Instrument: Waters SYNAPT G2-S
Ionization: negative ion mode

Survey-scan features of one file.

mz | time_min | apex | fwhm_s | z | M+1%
117.055 | 1.29 | 1.1e3 | 5 | - | -
148.040 | 1.29 | 1.1e3 | 5 | - | -
614.242 | 1.29 | 9.6e2 | 5 | - | -
298.953 | 1.29 | 4.3e2 | 6 | - | -
199.001 | 1.29 | 3.6e2 | 7 | - | -
383.035 | 1.29 | 3.0e2 | 7 | - | -
481.070 | 1.32 | 2.3e3 | 4 | - | -
202.072 | 1.32 | 1.8e3 | 6 | - | -
305.056 | 1.32 | 1.4e3 | 7 | - | -
470.094 | 1.32 | 1.2e3 | 6 | - | -
130.087 | 1.32 | 1.0e3 | 7 | - | -
493.082 | 1.32 | 9.7e2 | 4 | - | -
313.054 | 1.32 | 9.1e2 | 5 | - | -
231.992 | 1.32 | 7.4e2 | 6 | - | -
232.028 | 1.32 | 7.4e2 | 5 | - | -
336.909 | 1.32 | 7.3e2 | 9 | - | -
522.044 | 1.32 | 5.8e2 | 5 | - | -
139.039 | 1.32 | 3.6e2 | 10 | - | -
308.098 | 1.32 | 3.4e2 | 8 | - | -
140.072 | 1.32 | 2.2e2 | 10 | - | -
148.973 | 1.32 | 2.1e2 | 7 | - | -
281.028 | 1.33 | 2.3e3 | 5 | - | -
383.119 | 1.33 | 2.1e3 | 6 | - | -
337.079 | 1.33 | 1.8e3 | 7 | - | -
320.935 | 1.33 | 1.4e3 | 9 | - | -
179.034 | 1.33 | 8.6e2 | 5 | - | -
194.990 | 1.33 | 5.4e2 | 5 | - | -
355.066 | 1.33 | 4.1e2 | 8 | - | -
341.147 | 1.33 | 4.0e2 | 8 | - | -
549.049 | 1.33 | 2.4e2 | 8 | - | -
151.001 | 1.33 | 2.3e2 | 6 | - | -
250.038 | 1.35 | 1.8e3 | 4 | - | -
369.008 | 1.35 | 1.5e3 | 6 | 1 | 18
147.065 | 1.35 | 1.3e3 | 8 | - | -
244.998 | 1.35 | 1.1e3 | 12 | - | -
342.029 | 1.35 | 7.8e2 | 4 | - | -
438.062 | 1.35 | 7.1e2 | 4 | - | -
463.071 | 1.35 | 5.3e2 | 6 | - | -
406.963 | 1.35 | 5.3e2 | 5 | - | -
387.018 | 1.35 | 4.1e2 | 10 | - | -
245.013 | 1.35 | 4.0e2 | 5 | - | -
217.988 | 1.35 | 2.9e2 | 7 | - | -
347.033 | 1.35 | 2.5e2 | 9 | - | -
202.965 | 1.35 | 1.7e2 | 6 | - | -
186.077 | 1.37 | 2.7e3 | 5 | 1 | 10
651.096 | 1.37 | 2.4e3 | 3 | 1 | 30
258.992 | 1.37 | 1.7e3 | 5 | - | -
325.016 | 1.37 | 4.9e2 | 7 | - | -
384.982 | 1.37 | 2.7e2 | 5 | - | -
108.045 | 1.39 | 1.1e3 | 4 | - | -
142.087 | 1.39 | 8.8e2 | 6 | - | -
323.098 | 1.39 | 7.5e2 | 7 | - | -
280.085 | 1.39 | 4.3e2 | 11 | - | -
114.092 | 1.39 | 3.9e2 | 5 | - | -
175.061 | 1.39 | 1.7e2 | 6 | - | -
230.012 | 1.40 | 8.1e2 | 4 | - | -
518.116 | 1.40 | 3.1e2 | 4 | - | -
252.054 | 1.42 | 3.0e3 | 3 | - | -
144.066 | 1.42 | 2.1e3 | 3 | - | -
200.002 | 1.42 | 7.2e2 | 5 | - | -
193.035 | 1.42 | 6.8e2 | 4 | - | -
102.056 | 1.42 | 5.6e2 | 5 | - | -
435.080 | 1.42 | 5.5e2 | 5 | - | -
100.076 | 1.42 | 4.1e2 | 16 | - | -
155.034 | 1.42 | 4.1e2 | 3 | - | -
206.049 | 1.42 | 3.8e2 | 7 | - | -
202.018 | 1.42 | 3.5e2 | 4 | - | -
248.970 | 1.42 | 3.4e2 | 16 | - | -
661.184 | 1.42 | 2.8e2 | 7 | - | -
331.066 | 1.42 | 2.1e2 | 7 | - | -
326.052 | 1.44 | 2.1e3 | 3 | - | -
341.049 | 1.44 | 1.3e3 | 4 | - | -
497.115 | 1.44 | 8.7e2 | 9 | - | -
356.062 | 1.44 | 1.7e2 | 7 | - | -
535.168 | 1.45 | 9.2e2 | 6 | - | -
379.032 | 1.45 | 8.7e2 | 7 | - | -
338.052 | 1.45 | 8.5e2 | 9 | - | -
301.104 | 1.45 | 5.3e2 | 7 | - | -
174.955 | 1.45 | 2.7e2 | 13 | - | -
311.038 | 1.45 | 2.1e2 | 8 | - | -
263.023 | 1.47 | 2.5e3 | 4 | - | -
170.045 | 1.47 | 2.1e3 | 5 | - | -
493.085 | 1.47 | 1.6e3 | 5 | - | -
344.098 | 1.47 | 1.5e3 | 7 | - | -
481.106 | 1.47 | 1.2e3 | 4 | - | -
210.037 | 1.47 | 1.1e3 | 5 | - | -
657.099 | 1.47 | 1.0e3 | 4 | - | -
126.056 | 1.47 | 1.0e3 | 5 | - | -
205.071 | 1.47 | 9.7e2 | 4 | - | -
432.127 | 1.47 | 8.9e2 | 4 | - | -
334.116 | 1.47 | 8.4e2 | 5 | - | -
341.109 | 1.47 | 7.6e2 | 14 | - | -
398.145 | 1.47 | 7.0e2 | 8 | - | -
232.029 | 1.47 | 7.0e2 | 9 | - | -
188.056 | 1.47 | 5.7e2 | 10 | - | -
292.141 | 1.47 | 4.0e2 | 11 | - | -
202.108 | 1.47 | 2.6e2 | 10 | - | -
665.215 | 1.47 | 2.6e2 | 8 | - | -
323.082 | 1.47 | 1.8e2 | 12 | - | -
116.034 | 1.50 | 3.0e3 | 4 | - | -
340.068 | 1.50 | 2.3e3 | 7 | - | -
241.083 | 1.50 | 1.7e3 | 4 | - | -
172.098 | 1.50 | 1.3e3 | 6 | - | -
266.092 | 1.50 | 8.8e2 | 6 | - | -
238.075 | 1.50 | 8.0e2 | 5 | - | -
344.040 | 1.50 | 7.8e2 | 7 | - | -
259.093 | 1.50 | 5.2e2 | 10 | - | -
327.130 | 1.50 | 5.0e2 | 8 | - | -
246.007 | 1.50 | 4.9e2 | 6 | - | -
363.094 | 1.50 | 2.9e2 | 10 | - | -
343.915 | 1.50 | 1.8e2 | 18 | - | -
219.077 | 1.52 | 2.1e3 | 3 | - | -
395.028 | 1.52 | 1.4e3 | 5 | - | -
245.060 | 1.52 | 1.3e3 | 4 | - | -
286.094 | 1.52 | 1.0e3 | 3 | - | -
383.119 | 1.52 | 9.1e2 | 4 | - | -
277.997 | 1.52 | 8.6e2 | 7 | - | -
254.990 | 1.52 | 6.6e2 | 10 | - | -
285.053 | 1.52 | 5.8e2 | 4 | - | -
353.109 | 1.52 | 4.9e2 | 10 | - | -
341.088 | 1.52 | 3.5e2 | 7 | - | -
610.113 | 1.52 | 2.9e2 | 11 | - | -
200.952 | 1.52 | 1.8e2 | 5 | - | -
313.056 | 1.53 | 2.0e3 | 4 | - | -
299.076 | 1.53 | 1.6e3 | 4 | - | -
171.065 | 1.53 | 1.5e3 | 5 | - | -
675.109 | 1.53 | 1.3e3 | 4 | - | -
251.077 | 1.53 | 9.6e2 | 5 | - | -
276.109 | 1.53 | 8.0e2 | 6 | - | -
345.083 | 1.53 | 5.6e2 | 8 | - | -
302.087 | 1.53 | 4.4e2 | 6 | - | -
264.055 | 1.53 | 3.6e2 | 6 | - | -
339.032 | 1.53 | 3.6e2 | 7 | - | -
203.996 | 1.55 | 2.5e3 | 4 | - | -
251.114 | 1.55 | 2.0e3 | 5 | - | -
269.076 | 1.55 | 1.1e3 | 3 | - | -
519.098 | 1.55 | 1.0e3 | 3 | 1 | 19
195.032 | 1.55 | 1.0e3 | 5 | - | -
274.128 | 1.55 | 8.7e2 | 8 | - | -
588.109 | 1.55 | 6.1e2 | 7 | - | -
330.076 | 1.55 | 5.6e2 | 5 | - | -
208.072 | 1.55 | 5.0e2 | 5 | - | -
512.069 | 1.55 | 4.9e2 | 12 | - | -
247.084 | 1.55 | 2.8e2 | 5 | - | -
183.024 | 1.55 | 2.6e2 | 6 | - | -
125.060 | 1.55 | 2.5e2 | 7 | - | -
234.007 | 1.55 | 1.8e2 | 7 | - | -
260.002 | 1.57 | 2.9e3 | 4 | - | -
121.029 | 1.57 | 2.3e3 | 5 | - | -
467.091 | 1.57 | 1.1e3 | 3 | - | -
266.034 | 1.57 | 7.9e2 | 4 | - | -
145.050 | 1.57 | 7.5e2 | 12 | - | -
389.108 | 1.57 | 7.3e2 | 19 | - | -
192.022 | 1.57 | 5.3e2 | 22 | - | -
287.088 | 1.57 | 4.3e2 | 9 | - | -
165.019 | 1.57 | 4.2e2 | 11 | - | -
473.121 | 1.57 | 3.9e2 | 5 | - | -
470.094 | 1.59 | 2.9e3 | 8 | 1 | 24
309.118 | 1.59 | 2.5e3 | 11 | - | -
220.000 | 1.59 | 2.0e3 | 10 | - | -
283.040 | 1.59 | 1.1e3 | 3 | - | -
354.084 | 1.59 | 9.1e2 | 5 | - | -
177.009 | 1.59 | 9.1e2 | 4 | - | -
440.082 | 1.59 | 8.2e2 | 5 | - | -
227.055 | 1.59 | 7.7e2 | 4 | - | -
497.106 | 1.59 | 6.6e2 | 8 | - | -
128.071 | 1.59 | 6.4e2 | 10 | - | -
280.973 | 1.59 | 6.3e2 | 6 | - | -
230.012 | 1.59 | 5.4e2 | 5 | - | -
279.072 | 1.59 | 3.0e2 | 4 | - | -
332.080 | 1.59 | 2.1e2 | 8 | - | -
194.049 | 1.60 | 1.7e3 | 3 | - | -
220.976 | 1.60 | 1.5e3 | 3 | - | -
232.082 | 1.60 | 1.2e3 | 13 | - | -
277.002 | 1.60 | 1.2e3 | 8 | - | -
243.050 | 1.60 | 9.3e2 | 5 | - | -
492.076 | 1.60 | 5.1e2 | 9 | - | -
200.986 | 1.60 | 5.0e2 | 5 | - | -
441.124 | 1.60 | 4.4e2 | 4 | - | -
300.120 | 1.60 | 3.8e2 | 7 | - | -
296.947 | 1.60 | 3.8e2 | 5 | - | -
215.001 | 1.60 | 3.7e2 | 6 | - | -
187.007 | 1.60 | 3.7e2 | 7 | - | -
616.245 | 1.60 | 3.7e2 | 8 | - | -
226.021 | 1.62 | 2.8e3 | 3 | - | -
275.022 | 1.62 | 2.3e3 | 3 | - | -
160.061 | 1.62 | 2.2e3 | 3 | - | -
125.024 | 1.62 | 1.0e3 | 8 | - | -
116.071 | 1.62 | 8.5e2 | 4 | - | -
394.080 | 1.62 | 3.9e2 | 4 | - | -
211.072 | 1.64 | 2.8e3 | 5 | - | -
372.042 | 1.64 | 2.8e3 | 4 | - | -
244.082 | 1.64 | 2.5e3 | 6 | - | -
497.115 | 1.64 | 1.4e3 | 5 | 1 | 25
184.061 | 1.64 | 1.2e3 | 8 | - | -
179.056 | 1.64 | 1.0e3 | 8 | - | -
311.124 | 1.64 | 9.1e2 | 6 | - | -
178.053 | 1.64 | 8.7e2 | 3 | - | -
542.111 | 1.64 | 8.6e2 | 6 | - | -
381.013 | 1.64 | 6.7e2 | 13 | - | -
